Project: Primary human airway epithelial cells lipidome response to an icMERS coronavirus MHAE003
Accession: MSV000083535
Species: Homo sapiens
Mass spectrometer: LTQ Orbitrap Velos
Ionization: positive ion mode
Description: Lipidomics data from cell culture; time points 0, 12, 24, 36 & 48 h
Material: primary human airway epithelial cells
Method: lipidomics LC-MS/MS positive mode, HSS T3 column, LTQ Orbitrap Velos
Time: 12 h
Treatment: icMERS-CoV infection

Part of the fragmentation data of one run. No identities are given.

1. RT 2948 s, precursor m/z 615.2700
BEGIN PEAKS
  340.2823[38]
  341.3369[58]
  342.1534[160]
  596.2833[51]
  597.5861[281]
  598.3951[1000]
END PEAKS

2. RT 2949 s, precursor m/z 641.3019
BEGIN PEAKS
  516.5690[200]
  524.6665[195]
  529.5738[231]
  538.6774[207]
  585.6036[1000]
  595.7451[229]
  596.5662[900]
  622.9473[866]
  623.7939[715]
  624.5844[315]
END PEAKS

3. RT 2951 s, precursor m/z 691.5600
BEGIN PEAKS
  184.1409[1000]
  185.1330[293]
  186.1105[121]
  672.8245[48]
  673.7406[131]
END PEAKS

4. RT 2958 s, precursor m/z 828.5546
BEGIN PEAKS
  184.1053[202]
  477.3825[94]
  574.5594[293]
  643.7369[98]
  687.7758[117]
  768.7633[246]
  769.8040[109]
  794.9407[348]
  810.7804[1000]
  811.7950[91]
END PEAKS

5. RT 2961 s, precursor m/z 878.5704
BEGIN PEAKS
  274.8203[145]
  618.8370[147]
  748.5552[215]
  787.8846[175]
  815.9624[196]
  820.8699[200]
  845.0812[185]
  860.1687[209]
  860.9685[1000]
  861.9059[374]
END PEAKS

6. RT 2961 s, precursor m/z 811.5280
BEGIN PEAKS
  106.9108[58]
  128.0998[43]
  184.0730[1000]
  184.1231[39]
  185.0766[103]
  305.9778[89]
  396.3668[45]
  626.5187[130]
  688.4277[46]
  744.1495[41]
END PEAKS

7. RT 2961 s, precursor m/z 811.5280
BEGIN PEAKS
  184.1946[73]
  546.7755[76]
  625.8077[141]
  626.8239[1000]
  670.7687[219]
  726.9076[63]
  753.8456[39]
  766.2021[81]
  793.9740[111]
  794.9412[40]
END PEAKS

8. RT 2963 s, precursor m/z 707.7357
BEGIN PEAKS
  184.0732[1000]
  185.0766[108]
  186.0777[125]
  354.3714[25]
  355.3760[32]
END PEAKS

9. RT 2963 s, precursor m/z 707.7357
BEGIN PEAKS
  184.1254[1000]
  185.2050[257]
  186.1818[178]
  356.3500[140]
  523.4259[77]
  567.7516[115]
  652.7361[102]
  663.6387[384]
  690.7546[730]
  691.7220[129]
END PEAKS

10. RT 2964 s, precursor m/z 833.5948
BEGIN PEAKS
  283.1293[1000]
  284.0931[46]
  355.2499[75]
  356.2171[60]
  495.4351[303]
  551.7025[484]
  573.7476[150]
  648.8788[76]
  815.8112[188]
  816.8104[48]
END PEAKS

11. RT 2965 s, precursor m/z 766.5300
BEGIN PEAKS
  141.1272[29]
  184.0732[1000]
  185.0768[192]
  186.0778[72]
  303.2319[29]
  377.2682[94]
  390.2733[35]
  514.4011[129]
  625.5175[60]
  766.5214[46]
END PEAKS

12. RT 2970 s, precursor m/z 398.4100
BEGIN PEAKS
  299.2850[1000]
  310.7032[105]
  314.3721[225]
  339.4144[224]
  340.4045[239]
  362.8056[120]
  366.6962[103]
  368.6971[209]
  371.6512[662]
  379.6985[133]
END PEAKS

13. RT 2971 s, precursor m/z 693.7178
BEGIN PEAKS
  184.0992[1000]
  185.0639[216]
  186.0660[29]
  341.3660[29]
  355.4221[194]
  569.6336[420]
  570.6999[70]
  637.6535[53]
  675.8281[77]
  676.8395[27]
END PEAKS

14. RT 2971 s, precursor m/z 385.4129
BEGIN PEAKS
  175.1781[328]
  213.2523[345]
  241.1536[273]
  294.2637[286]
  303.3297[176]
  329.4008[1000]
  342.0899[229]
  366.7914[690]
  369.2661[177]
  376.9364[203]
END PEAKS

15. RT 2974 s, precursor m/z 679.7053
BEGIN PEAKS
  184.0731[1000]
  185.0770[271]
  186.0774[153]
  255.2309[24]
  340.3569[397]
  341.3604[414]
END PEAKS

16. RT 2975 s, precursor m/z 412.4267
BEGIN PEAKS
  123.1172[56]
  168.1733[62]
  171.0045[82]
  189.0159[71]
  282.3152[121]
  300.3258[1000]
  301.1403[578]
  338.3791[78]
  352.3545[81]
  394.4042[255]
END PEAKS

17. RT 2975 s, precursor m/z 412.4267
BEGIN PEAKS
  167.2177[354]
  302.2928[208]
  329.4065[417]
  355.8955[343]
  366.7021[543]
  370.1277[384]
  376.6542[1000]
  378.4080[250]
  382.7661[353]
  393.9038[726]
END PEAKS

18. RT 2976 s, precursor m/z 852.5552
BEGIN PEAKS
  184.0836[292]
  306.1865[716]
  600.5526[183]
  667.8938[91]
  750.8792[344]
  792.8113[294]
  794.9165[109]
  817.9154[167]
  834.8544[1000]
  835.8315[149]
END PEAKS

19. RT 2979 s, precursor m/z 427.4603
BEGIN PEAKS
  111.1469[57]
  129.1695[93]
  185.1814[399]
  203.2607[191]
  269.3274[642]
  287.3517[95]
  297.2954[303]
  309.2477[22]
  311.3732[22]
  315.3328[1000]
END PEAKS

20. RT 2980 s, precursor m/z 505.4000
BEGIN PEAKS
  393.3615[142]
  403.6779[111]
  447.4771[335]
  448.4462[183]
  449.4418[1000]
  460.5280[138]
  469.6501[179]
  486.7912[175]
  488.5458[314]
  497.0406[268]
END PEAKS

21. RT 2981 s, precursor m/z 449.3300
BEGIN PEAKS
  109.0945[247]
  123.1308[360]
  151.1869[252]
  290.2635[476]
  291.3541[1000]
  305.3539[263]
  309.3590[274]
  347.4023[250]
  417.4742[295]
  432.5090[747]
END PEAKS

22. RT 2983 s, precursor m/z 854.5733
BEGIN PEAKS
  282.2831[107]
  599.7523[111]
  669.7410[367]
  682.9154[111]
  767.8036[141]
  769.8663[124]
  796.8514[146]
  805.8405[114]
  836.7599[1000]
  837.7723[505]
END PEAKS

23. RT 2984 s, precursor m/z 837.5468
BEGIN PEAKS
  499.4054[93]
  577.6793[221]
  652.7787[376]
  696.9288[117]
  706.7966[124]
  707.7485[76]
  752.7941[1000]
  778.8889[72]
  805.8264[73]
  819.8229[279]
END PEAKS

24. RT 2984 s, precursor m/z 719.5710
BEGIN PEAKS
  184.1485[1000]
  184.9164[108]
  660.8066[28]
  701.8430[231]
END PEAKS

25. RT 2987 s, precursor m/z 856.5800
BEGIN PEAKS
  551.7802[250]
  601.8739[232]
  671.8053[1000]
  769.6844[321]
  796.6753[202]
  798.9343[323]
  821.0326[157]
  838.1643[270]
  838.9412[792]
  840.0157[225]
END PEAKS

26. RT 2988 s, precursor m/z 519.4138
BEGIN PEAKS
  151.1739[458]
  193.2430[269]
  281.0704[266]
  463.5513[797]
  473.7444[632]
  475.7261[439]
  483.6943[1000]
  500.9397[588]
  502.5829[549]
  503.2530[272]
END PEAKS

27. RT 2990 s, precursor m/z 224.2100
BEGIN PEAKS
  110.0939[234]
  124.1595[1000]
  141.1393[69]
  142.1504[22]
  153.1899[98]
  168.1338[22]
END PEAKS

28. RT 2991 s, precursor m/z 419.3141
BEGIN PEAKS
  123.1414[45]
  127.1528[579]
  149.1076[198]
  191.1973[50]
  274.0774[40]
  275.2215[1000]
  275.9705[38]
  293.3358[301]
  363.3543[415]
  402.4582[93]
END PEAKS

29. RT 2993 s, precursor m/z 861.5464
BEGIN PEAKS
  99.0449[39]
  184.0730[1000]
  283.0189[545]
  284.0224[211]
  285.0239[71]
  579.5250[132]
  601.5045[61]
  628.5572[38]
  730.5126[50]
  820.8945[53]
END PEAKS

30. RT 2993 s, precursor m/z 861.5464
BEGIN PEAKS
  283.0676[102]
  284.1039[31]
  579.7128[44]
  601.7208[235]
  730.7397[1000]
  731.7523[26]
  843.7478[20]
END PEAKS

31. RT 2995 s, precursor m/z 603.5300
BEGIN PEAKS
  135.1609[201]
  173.1609[166]
  273.3041[835]
  316.3245[603]
  346.4304[559]
  529.7350[317]
  545.2469[182]
  567.7994[200]
  585.6353[1000]
  586.6722[242]
END PEAKS

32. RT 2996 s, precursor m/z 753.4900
BEGIN PEAKS
  146.9818[1000]
  147.9845[43]
  184.0732[231]
  439.2220[38]
  547.4715[187]
  548.4759[245]
  569.4536[417]
  570.4570[557]
  693.4453[118]
  694.4498[111]
END PEAKS

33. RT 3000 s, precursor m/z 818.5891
BEGIN PEAKS
  552.9374[154]
  601.7612[223]
  626.9291[221]
  633.9304[805]
  730.5266[252]
  758.8392[163]
  760.4039[270]
  775.5729[221]
  800.9661[1000]
  801.9508[195]
END PEAKS

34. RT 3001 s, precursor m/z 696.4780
BEGIN PEAKS
  584.4888[27]
  639.6348[105]
  640.6024[243]
  648.6719[21]
  679.6365[1000]
END PEAKS

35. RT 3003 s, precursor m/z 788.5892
BEGIN PEAKS
  184.1714[137]
  601.7591[64]
  602.7649[138]
  603.7227[568]
  647.8674[26]
  728.7256[26]
  729.9824[44]
  730.8612[1000]
  770.9326[48]
END PEAKS

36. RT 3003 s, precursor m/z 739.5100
BEGIN PEAKS
  155.0195[166]
  265.2952[655]
  401.3692[264]
  419.4763[246]
  457.4296[296]
  475.3882[682]
  598.7666[171]
  603.7522[1000]
  679.7319[347]
  680.6871[332]
END PEAKS

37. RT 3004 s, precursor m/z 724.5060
BEGIN PEAKS
  439.2032[38]
  495.2655[151]
  511.2607[463]
  551.3284[164]
  567.3231[1000]
  605.3757[37]
  607.3908[47]
  623.3852[856]
  661.4373[37]
  679.4477[265]
END PEAKS

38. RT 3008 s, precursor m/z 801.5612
BEGIN PEAKS
  184.1581[132]
  393.4030[150]
  537.5585[136]
  629.7724[306]
  647.8915[144]
  703.8555[230]
  743.8243[201]
  765.7733[176]
  783.7845[1000]
  784.7749[222]
END PEAKS

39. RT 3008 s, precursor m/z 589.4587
BEGIN PEAKS
  477.6936[71]
  529.5261[111]
  531.6669[455]
  533.7188[187]
  544.7249[98]
  553.8267[103]
  557.7218[52]
  571.0350[109]
  571.8190[1000]
  572.6844[117]
END PEAKS

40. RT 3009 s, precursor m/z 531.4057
BEGIN PEAKS
  273.3105[430]
  291.3175[324]
  345.3202[1000]
  345.9398[67]
  363.3808[24]
  419.4619[40]
  475.4015[179]
  513.5287[727]
END PEAKS

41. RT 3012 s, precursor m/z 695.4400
BEGIN PEAKS
  184.0730[1000]
  185.0766[318]
  186.0773[204]
  221.1530[355]
  363.1713[573]
  419.2340[364]
  535.2966[140]
  591.3591[244]
  639.3806[145]
  647.4219[178]
END PEAKS

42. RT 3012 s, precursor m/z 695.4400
BEGIN PEAKS
  184.1399[41]
  363.2998[26]
  419.4169[84]
  475.4539[106]
  565.5359[31]
  621.5689[70]
  639.5934[218]
  647.6422[1000]
  677.6711[77]
END PEAKS

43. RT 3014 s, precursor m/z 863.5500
BEGIN PEAKS
  521.6729[186]
  601.8296[106]
  603.8826[359]
  730.9175[113]
  731.7927[187]
  732.8356[1000]
  805.8583[104]
  831.9517[122]
  845.2554[107]
  845.9359[637]
END PEAKS

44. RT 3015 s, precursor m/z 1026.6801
BEGIN PEAKS
  520.7355[108]
  521.7891[123]
  522.9088[84]
  540.8868[34]
  683.8525[40]
  684.9460[36]
  846.9661[91]
  863.9945[60]
  1008.9645[1000]
  1009.9541[46]
END PEAKS

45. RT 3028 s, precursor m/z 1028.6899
BEGIN PEAKS
  520.7219[118]
  521.6979[122]
  522.7734[188]
  523.6794[89]
  627.7404[126]
  848.8829[72]
  866.8943[87]
  993.0032[91]
  1010.2964[148]
  1010.9701[1000]
END PEAKS

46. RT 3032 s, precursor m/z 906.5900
BEGIN PEAKS
  355.1997[181]
  429.2983[281]
  601.7844[1000]
  846.4882[136]
  848.0710[174]
  849.0509[189]
  872.0507[243]
  888.3596[299]
  889.0392[333]
  889.9156[332]
END PEAKS

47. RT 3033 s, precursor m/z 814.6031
BEGIN PEAKS
  184.1012[583]
  184.9450[70]
  283.3198[27]
  627.8564[125]
  628.7410[139]
  629.7380[1000]
  630.5778[34]
  756.8328[57]
  796.7874[173]
  797.7977[69]
END PEAKS

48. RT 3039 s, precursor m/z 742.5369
BEGIN PEAKS
  184.1502[1000]
  558.6525[21]
  559.6392[22]
  601.6661[36]
  682.7029[152]
  683.6576[183]
  684.7207[22]
  697.5414[89]
  724.8223[36]
END PEAKS

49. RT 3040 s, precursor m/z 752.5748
BEGIN PEAKS
  124.9999[22]
  146.9818[178]
  184.0734[1000]
  547.4725[65]
  569.4542[159]
  570.4574[25]
  693.4468[36]
END PEAKS

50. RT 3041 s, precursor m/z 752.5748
BEGIN PEAKS
  184.2312[302]
  569.7014[193]
  693.6726[1000]
  694.4448[51]
END PEAKS

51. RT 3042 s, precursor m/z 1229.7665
BEGIN PEAKS
  389.4314[423]
  441.1146[270]
  689.9082[305]
  864.7561[427]
  1027.0386[378]
  1047.5818[521]
  1072.0409[292]
  1092.1580[271]
  1100.1539[470]
  1212.3740[1000]
END PEAKS

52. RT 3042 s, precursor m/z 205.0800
BEGIN PEAKS
  123.0812[39]
  130.8918[29]
  134.1290[86]
  149.1562[1000]
  160.1425[40]
END PEAKS

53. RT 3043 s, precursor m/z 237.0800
BEGIN PEAKS
  116.9680[526]
  134.9785[78]
  152.9890[21]
  195.0359[1000]
  237.0831[141]
END PEAKS

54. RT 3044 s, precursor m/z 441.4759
BEGIN PEAKS
  111.1436[179]
  129.1068[188]
  327.6888[462]
  340.3452[157]
  354.7095[160]
  383.4633[183]
  384.6755[195]
  395.7285[315]
  405.4915[385]
  424.6644[1000]
END PEAKS

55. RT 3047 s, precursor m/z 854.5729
BEGIN PEAKS
  184.0772[134]
  575.5704[125]
  588.6094[94]
  669.9027[118]
  794.8674[159]
  796.7306[215]
  818.7545[100]
  820.8947[361]
  836.8229[1000]
  837.8496[322]
END PEAKS

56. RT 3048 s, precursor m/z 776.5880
BEGIN PEAKS
  184.0906[1000]
  390.3901[130]
  590.7231[65]
  591.7401[276]
  593.6238[142]
  716.8586[213]
  717.6669[785]
  718.7236[620]
  758.7156[173]
  759.8398[61]
END PEAKS

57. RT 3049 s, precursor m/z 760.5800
BEGIN PEAKS
  184.1255[1000]
  185.0790[139]
  186.1227[117]
  504.4759[24]
  575.7001[153]
  619.7043[67]
  742.8154[23]
END PEAKS

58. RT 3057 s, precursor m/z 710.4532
BEGIN PEAKS
  120.9657[138]
  164.0080[211]
  184.0733[1000]
  185.0766[168]
  186.0777[86]
  202.1525[61]
  547.4723[169]
  569.4511[235]
  647.4239[393]
  667.4122[63]
END PEAKS

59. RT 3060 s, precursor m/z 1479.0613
BEGIN PEAKS
  704.9531[271]
  721.0674[481]
  733.6802[332]
  758.8605[307]
  1014.0637[291]
  1053.1184[577]
  1138.8541[375]
  1224.5139[303]
  1461.4471[1000]
  1462.4994[302]
END PEAKS

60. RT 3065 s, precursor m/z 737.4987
BEGIN PEAKS
  96.1104[41]
  184.0730[1000]
  185.0760[116]
  227.7403[37]
  425.7240[42]
  437.1827[35]
  558.1560[37]
  577.4901[47]
  605.3798[51]
  639.4420[144]
END PEAKS

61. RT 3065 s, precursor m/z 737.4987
BEGIN PEAKS
  184.1974[573]
  185.2213[71]
  552.7716[527]
  596.7729[51]
  639.6688[502]
  677.8868[60]
  679.5978[1000]
  702.9615[55]
  719.1008[52]
  719.9972[81]
END PEAKS

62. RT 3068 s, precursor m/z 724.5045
BEGIN PEAKS
  184.0731[99]
  493.2480[42]
  495.2653[51]
  549.3120[436]
  551.3277[85]
  605.3748[1000]
  607.3915[51]
  623.3854[33]
  661.4374[950]
  679.4478[76]
END PEAKS

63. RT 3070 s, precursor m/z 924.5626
BEGIN PEAKS
  184.0730[41]
  227.2002[1000]
  228.2036[472]
  229.2078[56]
  255.2323[76]
  256.2376[42]
  281.2489[55]
  309.2787[601]
  310.2822[485]
  311.2851[120]
END PEAKS

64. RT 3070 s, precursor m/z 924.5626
BEGIN PEAKS
  227.2787[285]
  309.3636[476]
  310.3437[289]
  603.8225[27]
  730.7446[1000]
  864.6910[41]
  867.0066[26]
  892.9456[46]
  906.5625[60]
  907.1630[70]
END PEAKS

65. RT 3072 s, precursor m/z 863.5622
BEGIN PEAKS
  520.7383[120]
  555.5100[212]
  603.6950[1000]
  681.6948[116]
  731.9564[282]
  732.8231[251]
  788.1633[133]
  804.8253[168]
  805.7302[155]
  845.9781[797]
END PEAKS

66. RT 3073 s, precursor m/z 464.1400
BEGIN PEAKS
  149.0450[187]
  151.0412[78]
  167.0549[133]
  341.0165[105]
  342.0153[83]
  343.0154[416]
  359.0278[267]
  360.0272[190]
  361.0252[1000]
  431.0865[214]
END PEAKS

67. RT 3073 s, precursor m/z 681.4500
BEGIN PEAKS
  438.1903[89]
  439.1943[87]
  475.2603[113]
  494.2524[378]
  495.2564[527]
  497.2710[125]
  550.3157[448]
  551.3182[1000]
  606.3797[92]
  607.3803[441]
END PEAKS

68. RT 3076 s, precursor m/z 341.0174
BEGIN PEAKS
  73.1003[30]
  220.0446[23]
  325.1180[1000]
  326.1638[93]
  327.1265[36]
END PEAKS

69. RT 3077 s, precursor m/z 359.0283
BEGIN PEAKS
  106.9138[921]
  109.1031[884]
  119.1504[795]
  209.0452[720]
  237.1776[993]
  245.8945[916]
  283.7819[1000]
  284.2867[820]
END PEAKS

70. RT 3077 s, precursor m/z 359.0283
BEGIN PEAKS
  205.2636[191]
  297.3708[146]
  301.3448[214]
  313.2760[333]
  315.2280[162]
  317.3269[149]
  340.7355[670]
  341.3549[1000]
  343.2399[145]
  349.9362[144]
END PEAKS

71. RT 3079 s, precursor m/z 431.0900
BEGIN PEAKS
  149.0447[292]
  151.0414[104]
  167.0553[105]
  341.0178[75]
  342.0172[57]
  343.0153[397]
  359.0282[177]
  360.0288[168]
  361.0256[1000]
  431.0856[79]
END PEAKS

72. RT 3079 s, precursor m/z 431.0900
BEGIN PEAKS
  341.2313[165]
  342.2391[193]
  343.2206[1000]
  343.8621[89]
  361.1869[43]
END PEAKS

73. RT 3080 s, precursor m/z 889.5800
BEGIN PEAKS
  210.2017[154]
  287.2714[154]
  603.8525[917]
  628.8597[213]
  629.7820[1000]
  756.9141[124]
  757.8707[279]
  758.8512[594]
  813.8291[115]
  871.8677[558]
END PEAKS

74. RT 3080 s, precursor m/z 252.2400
BEGIN PEAKS
  152.1328[21]
  153.1723[1000]
  153.8531[103]
  180.9185[486]
  196.0933[29]
END PEAKS

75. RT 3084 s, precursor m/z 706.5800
BEGIN PEAKS
  124.9998[59]
  184.0732[1000]
  185.0769[249]
  186.0775[186]
  187.0808[21]
END PEAKS

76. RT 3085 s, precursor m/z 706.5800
BEGIN PEAKS
  184.2076[1000]
  185.1955[326]
  186.1294[158]
  187.0422[21]
  687.7891[108]
  688.8326[90]
END PEAKS

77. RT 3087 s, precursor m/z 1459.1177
BEGIN PEAKS
  703.7745[489]
  717.7865[29]
  756.7739[744]
  770.8535[81]
  939.8623[1000]
END PEAKS

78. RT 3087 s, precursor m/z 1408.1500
BEGIN PEAKS
  686.8171[32]
  703.8351[862]
  704.8030[1000]
  705.7984[260]
  717.8036[40]
  718.8835[50]
  886.3033[45]
  886.9718[521]
  887.9165[837]
  888.8914[237]
END PEAKS

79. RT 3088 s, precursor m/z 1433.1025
BEGIN PEAKS
  685.8418[21]
  703.7588[555]
  717.8491[30]
  730.1547[30]
  730.7809[718]
  744.8218[69]
  886.9045[22]
  913.8407[1000]
END PEAKS

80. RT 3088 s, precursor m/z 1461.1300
BEGIN PEAKS
  98.9842[42]
  124.9998[102]
  184.0732[1000]
  185.0768[101]
END PEAKS

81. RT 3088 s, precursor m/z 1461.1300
BEGIN PEAKS
  703.7934[440]
  704.7972[486]
  705.7929[89]
  730.7526[132]
  756.8004[581]
  757.8042[739]
  758.7775[172]
  939.9153[710]
  940.9230[1000]
  941.8905[281]
END PEAKS

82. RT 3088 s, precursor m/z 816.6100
BEGIN PEAKS
  184.0987[1000]
  518.4144[327]
  629.8258[158]
  631.8434[761]
  731.7966[373]
  756.7633[390]
  757.7473[178]
  758.8900[204]
  798.8611[369]
  799.9045[177]
END PEAKS

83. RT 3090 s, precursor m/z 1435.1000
BEGIN PEAKS
  703.7634[531]
  704.7880[526]
  705.7772[132]
  730.7665[642]
  731.7670[747]
  732.7661[189]
  744.8937[77]
  913.8717[739]
  914.8627[1000]
  915.8403[286]
END PEAKS

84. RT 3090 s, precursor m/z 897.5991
BEGIN PEAKS
  559.7240[243]
  617.9247[380]
  703.8820[939]
  780.7955[1000]
  799.6838[238]
  839.7253[426]
  856.0533[432]
  865.8071[438]
  880.0402[455]
  881.2926[961]
END PEAKS

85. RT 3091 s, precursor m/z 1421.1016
BEGIN PEAKS
  703.7859[546]
  718.0653[56]
  718.7699[683]
  732.7795[72]
  886.8407[22]
  901.8435[1000]
  902.5414[24]
END PEAKS

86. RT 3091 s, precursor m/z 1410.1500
BEGIN PEAKS
  124.9998[53]
  184.0731[1000]
  185.0766[228]
  186.0774[108]
END PEAKS

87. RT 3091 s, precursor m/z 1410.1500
BEGIN PEAKS
  703.8683[362]
  704.8376[906]
  705.8281[1000]
  706.8315[508]
  707.8173[91]
  886.9851[174]
  887.9702[494]
  888.9492[816]
  889.9391[521]
  890.8882[101]
END PEAKS

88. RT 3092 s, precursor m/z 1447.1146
BEGIN PEAKS
  703.7870[550]
  717.8839[26]
  744.7728[758]
  758.8209[81]
  927.8424[1000]
  928.8507[21]
END PEAKS

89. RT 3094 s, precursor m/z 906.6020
BEGIN PEAKS
  341.1905[196]
  355.2377[205]
  603.6960[244]
  705.4493[292]
  816.8948[194]
  839.1338[226]
  842.8075[198]
  854.3810[604]
  889.1011[1000]
  889.9467[482]
END PEAKS

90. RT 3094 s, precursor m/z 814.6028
BEGIN PEAKS
  184.0997[181]
  283.3073[354]
  532.9113[42]
  627.8704[33]
  628.7047[98]
  629.7366[1000]
  755.7562[39]
  756.8561[384]
  796.7543[40]
  797.8961[49]
END PEAKS

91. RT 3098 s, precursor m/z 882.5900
BEGIN PEAKS
  546.7125[291]
  577.6691[727]
  604.7438[266]
  622.3494[283]
  627.7887[332]
  697.8422[338]
  705.8975[373]
  789.9969[309]
  824.9376[326]
  864.9728[1000]
END PEAKS

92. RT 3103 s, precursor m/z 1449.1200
BEGIN PEAKS
  703.8135[464]
  704.8127[562]
  705.8197[150]
  718.8753[143]
  744.7555[609]
  745.7740[754]
  746.8918[344]
  927.9095[759]
  928.9365[1000]
  929.9822[376]
END PEAKS

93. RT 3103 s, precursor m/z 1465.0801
BEGIN PEAKS
  703.8288[463]
  704.9656[400]
  705.9303[159]
  758.8687[159]
  760.8345[470]
  761.7859[785]
  942.9402[247]
  943.9548[545]
  944.9611[1000]
  946.0353[303]
END PEAKS

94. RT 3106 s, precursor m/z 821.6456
BEGIN PEAKS
  523.5602[339]
  690.9037[161]
  704.0109[213]
  704.8431[1000]
  761.7251[796]
  762.7997[231]
  763.8212[250]
  789.9100[165]
  803.8488[336]
  804.7147[148]
END PEAKS

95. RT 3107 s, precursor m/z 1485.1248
BEGIN PEAKS
  703.7873[337]
  704.8607[149]
  730.7535[862]
  744.7478[118]
  756.7889[1000]
  770.7614[127]
  782.8052[558]
  783.8030[221]
  965.9397[708]
  966.9114[283]
END PEAKS

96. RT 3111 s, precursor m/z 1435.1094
BEGIN PEAKS
  706.7949[866]
  707.7733[323]
  720.8007[127]
  721.8231[57]
  730.7751[1000]
  731.7828[389]
  744.8652[138]
  913.8176[67]
  914.8735[62]
  915.9482[67]
END PEAKS

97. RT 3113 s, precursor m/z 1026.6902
BEGIN PEAKS
  522.6891[173]
  540.7189[1000]
  702.7197[278]
  864.7770[476]
  1008.9426[35]
END PEAKS

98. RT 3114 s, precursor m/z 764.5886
BEGIN PEAKS
  577.7865[143]
  578.7542[147]
  579.7655[1000]
  623.7845[52]
  706.7411[835]
END PEAKS

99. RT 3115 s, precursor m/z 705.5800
BEGIN PEAKS
  184.1132[1000]
  185.0691[252]
  686.7571[57]
  687.8761[130]
END PEAKS

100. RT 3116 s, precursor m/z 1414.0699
BEGIN PEAKS
  706.7489[827]
  707.7437[1000]
  708.7327[212]
  720.7720[118]
  721.7412[156]
  722.7738[30]
  889.8762[48]
  890.8224[56]
  891.9263[24]
  1354.3671[32]
END PEAKS

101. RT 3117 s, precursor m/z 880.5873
BEGIN PEAKS
  228.2214[399]
  309.3813[883]
  310.3873[1000]
  361.3076[113]
  556.7238[179]
  601.7969[122]
  730.7690[132]
  804.9446[132]
  859.3752[114]
  863.0122[242]
END PEAKS

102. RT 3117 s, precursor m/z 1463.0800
BEGIN PEAKS
  706.7693[811]
  707.7749[298]
  720.8049[119]
  721.8058[55]
  731.7954[88]
  732.7867[62]
  756.8136[1000]
  757.7957[417]
  770.8059[144]
  939.8838[62]
END PEAKS

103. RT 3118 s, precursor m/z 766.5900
BEGIN PEAKS
  95.0858[65]
  146.9818[419]
  184.0729[1000]
  255.7428[47]
  262.7117[46]
  351.2488[47]
  390.7067[49]
  465.2282[53]
  561.4915[110]
  675.1488[50]
END PEAKS

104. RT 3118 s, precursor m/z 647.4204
BEGIN PEAKS
  479.2347[64]
  535.2968[549]
  591.3596[1000]
  647.4222[883]
END PEAKS

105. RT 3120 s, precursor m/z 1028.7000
BEGIN PEAKS
  522.7791[136]
  523.8122[211]
  524.7390[223]
  540.7327[510]
  541.7413[1000]
  542.7090[937]
  703.9106[268]
  704.8374[339]
  866.1405[220]
  866.9808[940]
END PEAKS

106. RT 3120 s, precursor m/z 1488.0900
BEGIN PEAKS
  706.7714[783]
  720.7998[108]
  730.8164[93]
  731.8112[117]
  756.8328[127]
  757.8414[130]
  782.8507[1000]
  796.8591[129]
  965.9711[62]
  1429.5447[61]
END PEAKS

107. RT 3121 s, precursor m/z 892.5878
BEGIN PEAKS
  309.3655[336]
  706.7666[890]
  707.8353[1000]
  709.9425[691]
  761.9585[341]
  820.4362[361]
  856.8215[420]
  860.9105[676]
  874.9648[997]
  876.0258[790]
END PEAKS

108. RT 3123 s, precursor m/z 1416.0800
BEGIN PEAKS
  124.9998[47]
  184.0733[1000]
  185.0769[218]
  186.0776[106]
END PEAKS

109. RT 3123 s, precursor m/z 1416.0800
BEGIN PEAKS
  706.7781[382]
  707.7788[897]
  708.7524[1000]
  709.7560[485]
  710.7545[72]
  721.7687[134]
  722.7611[156]
  723.7386[67]
  891.8361[59]
  1356.4513[58]
END PEAKS

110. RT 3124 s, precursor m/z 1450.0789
BEGIN PEAKS
  706.7620[934]
  707.7455[311]
  720.7711[117]
  721.7514[48]
  744.7562[1000]
  745.7642[406]
  758.8065[151]
  759.8617[64]
  889.9296[54]
  927.8862[75]
END PEAKS

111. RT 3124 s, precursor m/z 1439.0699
BEGIN PEAKS
  706.7932[639]
  707.8103[931]
  708.7864[614]
  721.8399[144]
  730.7799[520]
  731.8096[1000]
  732.8018[784]
  733.8039[151]
  745.8088[136]
  746.8319[134]
END PEAKS

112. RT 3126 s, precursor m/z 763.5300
BEGIN PEAKS
  184.0731[1000]
  185.0767[119]
  578.5212[263]
  665.4445[20]
END PEAKS

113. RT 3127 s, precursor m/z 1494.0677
BEGIN PEAKS
  706.8499[1000]
  707.8759[932]
  708.7689[241]
  720.8344[324]
  785.9100[215]
  786.8605[964]
  787.9008[811]
  788.9958[868]
  801.9675[195]
  1434.4978[171]
END PEAKS

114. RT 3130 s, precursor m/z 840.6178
BEGIN PEAKS
  184.1670[464]
  653.7734[130]
  654.8702[142]
  655.8420[1000]
  707.8516[302]
  708.7322[360]
  709.8572[802]
  782.8556[194]
  822.9044[182]
  823.9679[83]
END PEAKS

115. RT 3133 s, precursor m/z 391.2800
BEGIN PEAKS
  149.0574[724]
  167.0943[145]
  261.1517[219]
  279.2704[1000]
END PEAKS

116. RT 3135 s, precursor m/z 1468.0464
BEGIN PEAKS
  706.7816[575]
  707.7381[349]
  708.7668[213]
  720.7712[183]
  721.8351[93]
  760.7429[110]
  761.8103[285]
  762.8192[1000]
  763.7775[417]
  776.9434[142]
END PEAKS

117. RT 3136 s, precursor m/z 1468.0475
BEGIN PEAKS
  706.7874[900]
  707.7634[636]
  708.8265[154]
  720.7371[113]
  759.8636[146]
  760.8348[619]
  761.8339[912]
  762.7979[1000]
  776.9255[112]
  889.9279[103]
END PEAKS

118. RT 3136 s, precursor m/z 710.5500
BEGIN PEAKS
  124.9997[67]
  127.0040[26]
  184.0732[1000]
  185.0768[436]
  186.0775[475]
  187.0808[133]
  188.0822[21]
END PEAKS
